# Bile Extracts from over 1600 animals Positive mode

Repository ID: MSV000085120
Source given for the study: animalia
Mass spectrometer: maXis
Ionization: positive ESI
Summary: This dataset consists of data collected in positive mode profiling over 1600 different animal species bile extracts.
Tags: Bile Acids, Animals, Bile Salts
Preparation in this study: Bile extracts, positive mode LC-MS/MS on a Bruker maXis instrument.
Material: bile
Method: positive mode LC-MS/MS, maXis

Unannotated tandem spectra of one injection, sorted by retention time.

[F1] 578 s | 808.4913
# mass/charge	Abund
135.006	4
146.984	12
167.975	12
184.072	47
185.992	11
200.958	5
223.061	4
252.268	7
264.262	19
270.970	4
300.057	7
301.208	8
355.062	8
359.022	4
373.214	8
374.201	4
415.205	7
432.198	4
480.239	11
481.210	5
487.205	14
488.230	4
533.455	4
552.243	14
600.500	7
621.476	5
621.514	6
622.485	6
628.605	6
672.629	6
751.515	4
765.429	7
805.236	18
805.574	5
806.204	13
808.489	100

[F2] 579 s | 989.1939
# mass/charge	Abund
216.911	2
216.933	1
223.059	4
224.060	4
225.040	3
226.952	1
299.057	6
300.046	2
301.051	2
302.014	1
355.073	8
356.045	2
356.073	3
357.040	2
357.055	3
359.027	3
373.076	2
416.043	3
417.044	1
429.087	3
430.068	3
431.091	2
541.103	1
784.488	1
785.486	1
929.234	6
930.233	7
931.121	2
931.225	7
932.223	2
933.195	2
985.182	1
985.292	1
987.152	1
987.205	2
989.188	100

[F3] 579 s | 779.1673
# mass/charge	Abund
109.098	1
134.005	2
158.963	3
167.058	2
184.072	31
200.952	5
216.931	3
225.043	2
226.955	3
239.089	2
300.015	2
314.089	2
325.192	1
355.067	3
356.066	2
369.081	1
371.078	2
375.057	1
376.060	1
404.916	2
445.072	2
496.290	1
593.433	2
641.497	2
718.158	2
720.437	2
775.201	2
775.455	3
776.185	3
776.558	1
777.100	5
777.135	5
777.199	4
777.296	2
777.363	2
779.169	100

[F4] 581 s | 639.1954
# mass/charge	Abund
158.969	1
175.028	1
176.028	1
184.072	1
200.953	1
216.917	1
226.952	2
264.269	3
265.262	1
282.285	1
299.057	1
301.052	1
301.100	1
301.142	1
346.973	1
361.254	1
503.930	1
543.105	2
544.102	2
636.169	1
636.531	1
636.570	1
637.203	1
637.453	1
637.501	1
639.193	100

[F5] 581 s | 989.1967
# mass/charge	Abund
167.976	1
216.926	2
218.919	1
223.067	2
224.054	1
226.951	2
240.104	1
299.056	2
300.066	3
301.218	1
355.008	1
355.055	2
357.062	2
359.027	2
362.926	1
380.923	1
415.050	1
417.018	1
429.090	1
430.065	1
431.091	1
447.087	1
448.969	1
489.058	1
491.023	1
498.914	1
527.046	1
929.232	1
930.186	1
931.230	1
932.191	1
933.228	1
934.195	1
983.766	1
989.194	100

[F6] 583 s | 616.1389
# mass/charge	Abund
167.056	3
168.055	1
169.051	1
239.094	3
240.098	4
241.096	3
242.094	1
285.007	2
286.012	2
287.006	6
288.006	2
289.002	1
299.060	3
300.062	3
301.059	5
302.058	2
303.024	1
304.021	2
355.058	2
356.070	3
357.065	7
358.068	4
359.063	3
375.054	1
376.073	1
419.036	1
419.998	1
421.000	2
421.993	2
422.980	1
616.139	100

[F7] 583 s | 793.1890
# mass/charge	Abund
164.006	1
184.071	1
216.875	1
216.905	1
216.925	1
226.952	2
299.053	1
300.059	1
301.144	1
352.882	1
359.035	1
374.058	1
420.887	1
611.459	1
612.485	1
613.468	1
614.479	1
649.504	1
650.527	1
735.475	1
736.470	1
765.041	1
765.157	3
766.085	1
766.162	3
767.096	1
767.133	2
768.131	1
768.192	1
790.174	1
790.364	1
790.541	1
791.125	1
791.173	4
791.509	1
793.188	100

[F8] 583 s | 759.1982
# mass/charge	Abund
135.000	1
158.961	1
167.058	1
216.921	2
218.921	2
223.061	2
225.044	2
226.950	6
245.083	1
285.009	1
299.061	4
301.060	1
301.139	1
352.888	1
355.060	2
356.059	1
357.071	1
359.007	1
360.038	1
361.029	1
371.094	1
372.105	1
429.061	1
429.102	1
535.164	3
536.168	1
537.160	1
555.438	1
621.483	1
719.462	1
756.175	1
756.229	1
757.128	1
757.232	4
757.671	1
759.201	100

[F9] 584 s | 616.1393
# mass/charge	Abund
167.053	8
168.052	2
169.053	3
225.045	3
239.093	7
240.093	6
241.094	3
242.078	2
284.999	3
286.010	3
287.007	11
288.007	2
299.059	5
300.056	5
301.050	6
302.062	5
303.021	4
303.061	2
304.019	2
305.015	2
346.971	3
355.073	4
356.070	7
357.068	12
358.065	9
359.066	4
375.077	3
418.040	2
419.002	2
420.986	4
421.967	3
421.997	3
422.982	2
613.478	2
614.175	2
616.139	100

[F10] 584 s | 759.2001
# mass/charge	Abund
101.070	2
120.966	2
158.962	1
184.039	1
216.924	6
218.924	1
223.065	3
225.047	3
226.044	2
226.953	8
239.077	1
239.099	1
252.882	2
275.091	2
285.011	2
294.940	1
299.059	6
300.057	2
352.892	2
355.064	5
356.055	2
357.061	2
359.012	2
361.014	2
371.098	2
373.074	3
535.162	6
536.162	2
687.447	1
688.448	1
755.218	2
756.056	1
756.584	1
757.190	6
757.250	5
759.197	100

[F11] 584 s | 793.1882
# mass/charge	Abund
130.158	3
132.101	2
158.961	4
184.073	5
203.069	4
216.912	2
218.887	2
226.946	4
299.061	2
495.248	8
496.256	3
551.323	8
552.345	3
607.309	3
607.355	6
607.400	8
608.388	5
649.522	5
663.378	4
663.454	12
664.418	3
664.457	3
735.446	3
748.466	3
764.974	3
765.092	2
765.165	4
766.037	3
767.071	2
768.126	2
789.197	3
790.211	4
791.174	6
791.221	9
791.340	3
793.186	100

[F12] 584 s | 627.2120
# mass/charge	Abund
123.032	3
135.001	3
146.986	2
158.951	3
200.950	3
217.922	2
226.951	8
264.272	3
299.176	4
300.113	3
301.141	100
302.051	2
302.078	3
302.146	22
304.143	2
349.009	3
349.060	18
350.064	4
364.228	3
390.087	4
493.332	2
560.497	13
624.604	2
625.171	5
625.325	3

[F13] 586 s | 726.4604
# mass/charge	Abund
685.435	100
686.438	44
687.443	11

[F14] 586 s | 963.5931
# mass/charge	Abund
226.953	3
299.182	27
300.183	3
301.084	2
301.138	36
302.145	7
305.102	3
685.251	2
685.434	100
686.438	45
687.441	9

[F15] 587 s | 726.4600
# mass/charge	Abund
685.435	100
686.438	45
687.442	11

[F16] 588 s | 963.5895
# mass/charge	Abund
226.950	2
299.122	3
299.179	16
300.175	3
301.140	29
302.141	6
685.435	100
686.300	3
686.436	44
687.447	12

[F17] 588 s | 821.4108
# mass/charge	Abund
158.954	3
184.067	3
216.929	2
226.947	6
299.035	2
685.434	100
686.272	2
686.436	34
687.428	9
703.446	4
762.462	2
817.267	9
818.058	2
818.270	20
819.148	7
819.252	26

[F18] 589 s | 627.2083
# mass/charge	Abund
158.963	3
162.041	2
200.945	4
216.930	4
217.923	4
218.921	5
226.951	7
301.061	2
301.084	5
301.141	100
302.072	2
302.145	23
303.142	5
311.290	3
326.873	2
340.364	2
349.056	12
350.062	6
560.536	3
561.507	3
562.558	2
625.164	3
625.522	3

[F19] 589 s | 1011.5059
# mass/charge	Abund
216.918	3
226.954	5
349.057	8
350.059	2
362.923	2
685.327	8
685.437	100
686.291	3
686.436	44
687.430	9
688.452	3
703.436	2
726.472	2
808.489	13
809.460	5
809.504	3

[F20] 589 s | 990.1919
# mass/charge	Abund
158.962	14
175.938	4
190.908	4
205.219	3
218.924	4
226.954	13
228.955	6
328.313	4
343.205	4
349.057	4
352.900	4
355.057	4
371.173	3
430.071	4
495.234	5
552.320	4
663.444	5
665.523	4
685.419	9
686.398	5
686.432	4
784.505	4
786.488	3
990.187	100

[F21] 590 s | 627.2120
# mass/charge	Abund
158.964	3
216.912	3
218.923	5
226.925	2
226.952	14
264.273	2
299.181	4
301.140	100
302.142	12
303.143	4
319.156	4
342.177	4
349.052	24
560.467	3

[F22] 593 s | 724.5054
# mass/charge	Abund
588.531	23
589.535	11
685.433	100
686.435	34
687.441	5

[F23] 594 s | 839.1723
# mass/charge	Abund
167.058	2
223.062	5
224.055	2
225.041	2
225.063	2
226.953	7
239.090	1
285.011	3
287.016	2
294.940	1
297.086	2
299.006	1
299.055	7
300.061	6
301.052	4
303.989	1
343.002	1
355.069	8
356.068	7
357.067	6
358.065	1
359.027	4
360.021	1
361.025	3
371.103	3
372.099	2
373.088	3
374.066	1
374.099	2
429.084	1
430.086	2
835.185	1
836.194	2
837.182	2
837.221	2
839.174	100

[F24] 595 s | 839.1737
# mass/charge	Abund
167.055	1
223.061	3
224.064	2
225.048	3
226.951	3
227.038	1
281.044	1
285.006	2
286.000	1
286.996	1
297.079	1
299.060	6
300.061	3
301.060	3
355.068	7
356.071	5
357.061	5
358.061	1
359.025	3
360.033	2
361.026	2
362.932	1
371.105	2
372.097	1
373.094	3
374.083	1
375.074	1
430.093	1
430.910	1
431.085	2
447.118	1
835.267	1
836.204	1
837.181	1
837.224	1
839.172	100

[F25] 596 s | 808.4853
# mass/charge	Abund
135.003	4
146.980	9
164.006	7
167.982	19
175.938	4
184.076	14
185.984	7
200.952	4
226.879	5
226.950	6
247.062	4
270.979	5
299.060	4
301.138	6
301.214	6
373.211	18
374.191	7
415.038	4
415.221	6
487.221	13
488.221	6
530.262	4
552.237	10
553.273	5
554.224	4
622.485	6
685.428	6
745.521	4
765.184	4
765.462	5
805.188	7
805.599	5
806.154	6
806.211	8
806.526	4
808.483	100

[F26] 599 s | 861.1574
# mass/charge	Abund
158.963	17
198.129	5
216.921	5
226.951	21
269.008	16
270.003	5
343.028	13
355.066	13
356.076	5
393.059	5
393.085	9
417.045	60
418.043	15
419.039	16
467.102	70
468.104	34
469.056	6
469.102	15
470.057	4
470.105	7
491.059	50
492.069	23
493.072	8
541.122	31
542.121	12
543.111	11
565.074	10
566.088	6
588.532	6
639.095	9
640.097	6
857.145	8
858.156	7
859.167	8
859.211	6
861.156	100

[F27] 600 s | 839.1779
# mass/charge	Abund
223.065	2
224.062	1
225.045	1
226.952	1
285.009	1
286.010	1
299.060	3
300.060	1
301.058	1
355.069	3
356.072	3
357.066	2
358.066	1
359.028	1
360.027	1
361.029	1
371.100	1
372.100	1
373.094	1
429.088	1
839.178	100

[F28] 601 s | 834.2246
# mass/charge	Abund
167.057	6
223.063	50
224.065	9
225.042	22
226.043	5
226.954	5
281.052	9
285.009	20
286.013	5
287.007	4
297.085	14
299.061	68
300.061	16
301.061	11
303.020	7
341.010	4
355.069	100
356.070	33
357.066	21
359.028	28
360.031	11
361.017	6
371.099	29
372.102	12
373.083	17
374.081	8
375.077	5
429.087	19
430.091	7
431.081	5
445.119	7
446.121	4
609.181	6
610.192	5
831.271	6
832.283	10

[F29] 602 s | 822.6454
# mass/charge	Abund
149.018	2
184.075	2
216.914	3
216.936	2
226.922	2
226.949	6
349.063	1
461.392	2
484.339	3
637.464	2
685.441	7
686.437	4
767.435	2
819.100	2
819.172	7
819.220	6
820.155	6
820.537	2
821.070	1
822.642	100

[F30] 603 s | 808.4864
# mass/charge	Abund
124.939	5
146.984	13
167.977	11
184.072	18
185.994	12
200.954	5
226.017	6
226.928	5
226.954	16
301.211	6
302.214	4
373.220	18
387.339	4
415.209	6
415.233	5
416.213	6
437.206	5
458.271	6
480.193	6
480.248	5
487.216	17
488.231	5
509.205	5
512.213	4
527.407	4
529.451	9
552.249	11
557.084	4
605.480	5
621.470	4
805.198	9
805.423	5
805.505	4
806.195	8
806.284	5
808.492	100

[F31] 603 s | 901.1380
# mass/charge	Abund
200.950	2
216.919	3
226.943	5
355.074	2
362.925	3
372.100	2
898.866	2
898.915	2
899.002	8
899.140	100
899.604	2
901.143	90

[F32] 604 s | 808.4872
# mass/charge	Abund
146.983	6
167.977	25
184.072	30
185.989	14
200.947	11
216.919	8
226.951	24
239.086	8
270.986	5
294.923	6
299.057	5
301.200	12
336.922	5
373.170	5
373.217	16
374.167	5
415.227	11
480.251	8
487.193	10
487.225	9
488.216	7
509.174	5
509.202	9
552.245	14
553.252	8
621.471	7
622.491	6
627.531	5
805.182	16
805.269	7
805.492	5
806.141	20
806.195	12
806.256	9
806.547	5
808.489	100

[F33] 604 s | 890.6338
# mass/charge	Abund
158.966	5
216.920	4
223.062	8
226.923	6
226.949	8
261.140	3
265.232	4
299.062	9
300.056	5
336.298	4
355.068	11
358.051	3
359.037	5
373.090	4
396.020	3
418.984	8
463.370	3
475.977	3
489.003	3
506.216	4
507.307	4
563.086	6
589.544	4
643.454	3
685.433	3
822.480	5
822.645	100
823.651	47
824.646	11
887.163	4
887.232	9
887.320	5
887.596	4
888.250	11

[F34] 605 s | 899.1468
# mass/charge	Abund
147.068	2
158.961	2
167.053	2
216.920	5
218.922	2
223.062	3
226.952	7
282.051	2
284.981	1
294.935	2
299.056	5
300.059	5
301.055	2
306.935	2
355.068	4
356.035	2
356.081	2
359.042	2
362.922	3
415.033	3
418.037	1
418.998	2
420.885	3
421.891	2
488.861	2
645.487	2
697.231	1
813.515	1
828.554	3
832.629	2
839.183	2
843.141	1
895.184	2
897.212	2
897.263	2
899.143	100

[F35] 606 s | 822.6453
# mass/charge	Abund
226.955	3
685.428	2
791.220	3
818.954	2
819.206	73
820.199	100
820.970	2
822.643	48

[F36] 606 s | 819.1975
# mass/charge	Abund
149.059	1
158.960	1
184.075	1
223.067	1
225.046	1
226.951	1
239.095	1
297.086	1
300.071	1
301.048	1
355.071	1
357.061	1
359.026	1
360.037	1
361.023	1
416.032	1
429.076	1
484.345	1
677.586	1
761.490	1
791.112	1
791.212	2
792.097	1
792.164	1
792.211	2
793.234	1
815.333	1
816.252	1
817.186	16
819.203	100

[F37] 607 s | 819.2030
# mass/charge	Abund
135.002	1
167.060	1
176.060	1
216.926	1
223.067	2
226.051	1
226.951	2
299.062	2
301.053	1
355.022	1
355.065	1
359.021	2
360.019	1
374.071	1
410.865	1
417.034	1
423.014	1
685.402	1
685.441	2
779.148	1
791.231	3
792.237	1
793.224	1
815.199	1
816.240	1
816.473	1
817.061	1
817.181	13
817.327	1
819.203	100

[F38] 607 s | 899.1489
# mass/charge	Abund
101.064	3
158.956	4
223.061	4
226.949	9
300.060	3
351.224	2
357.064	2
359.024	3
362.936	3
364.917	2
371.107	3
408.292	3
422.872	2
576.541	2
667.528	4
702.435	2
832.608	4
832.673	10
833.634	8
839.211	3
896.142	3
897.133	3
897.230	4
899.147	100

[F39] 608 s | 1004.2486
# mass/charge	Abund
158.966	7
224.064	2
226.953	25
285.009	2
294.886	2
294.943	2
299.049	2
300.069	3
301.060	3
349.032	2
355.051	3
355.078	3
356.076	3
356.999	1
357.076	5
358.062	1
359.031	3
360.033	2
360.999	2
362.912	3
362.937	2
371.100	4
375.051	2
430.082	3
430.908	2
432.088	2
541.987	2
667.521	2
800.523	2
808.493	4
808.645	2
810.509	2
1000.217	3
1001.215	3
1002.571	2
1004.254	100

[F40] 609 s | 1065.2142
# mass/charge	Abund
200.949	2
216.920	7
226.950	13
294.953	3
352.895	2
362.904	3
430.097	2
430.904	3
806.667	2
809.473	2
1005.238	2
1063.001	5
1063.214	97
1065.215	100
